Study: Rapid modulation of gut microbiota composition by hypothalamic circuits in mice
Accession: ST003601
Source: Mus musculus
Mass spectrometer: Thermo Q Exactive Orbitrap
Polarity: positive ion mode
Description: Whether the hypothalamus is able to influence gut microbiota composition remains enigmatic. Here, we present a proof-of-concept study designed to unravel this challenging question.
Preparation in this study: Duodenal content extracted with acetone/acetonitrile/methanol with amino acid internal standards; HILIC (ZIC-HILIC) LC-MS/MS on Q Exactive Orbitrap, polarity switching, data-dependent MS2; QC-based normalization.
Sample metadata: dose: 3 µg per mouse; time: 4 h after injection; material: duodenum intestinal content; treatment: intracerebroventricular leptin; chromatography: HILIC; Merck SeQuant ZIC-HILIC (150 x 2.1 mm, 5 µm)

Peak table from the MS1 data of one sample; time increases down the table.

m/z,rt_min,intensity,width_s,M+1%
701.5099,3.65,4.4e4,30,-
409.3137,3.65,3.2e4,36,-
132.1019,3.71,1.8e6,29,-
115.0502,3.71,1.2e6,13,-
647.3390,3.71,1.2e6,16,36
131.0161,3.71,7.2e5,16,-
690.5061,3.71,5.8e5,33,45
234.0792,3.71,5.6e5,16,-
257.1129,3.71,3.3e5,13,-
144.0655,3.71,2.9e5,46,-
154.1225,3.71,2.6e5,16,-
387.2233,3.71,2.5e5,23,-
149.0402,3.71,1.7e5,23,-
151.0418,3.71,1.5e5,16,-
102.0372,3.71,1.5e5,20,-
240.1955,3.71,1.4e5,10,-
154.0609,3.71,1.4e5,16,-
150.0549,3.71,1.2e5,46,-
189.0690,3.71,1.1e5,13,-
81.0479,3.71,1.1e5,20,-
514.3231,3.71,9.0e4,20,-
110.0600,3.71,8.8e4,16,-
151.0464,3.71,7.7e4,13,-
450.2443,3.71,6.3e4,23,-
399.2234,3.71,6.2e4,16,-
217.1546,3.71,4.9e4,59,-
256.2633,3.71,3.5e4,33,-
306.1114,3.76,5.9e5,16,-
426.3726,3.76,4.6e5,20,33
152.1069,3.76,2.1e5,23,-
194.1175,3.76,2.0e5,20,-
442.3675,3.76,2.0e5,13,32
251.1056,3.76,9.5e4,13,-
393.2226,3.76,5.1e4,16,-
196.1332,3.76,4.8e4,39,-
178.1226,3.76,4.0e4,59,-
164.1069,3.76,3.2e4,39,-
446.2241,3.82,7.7e5,16,19
200.2372,3.82,4.5e5,10,-
286.1757,3.82,2.9e5,16,-
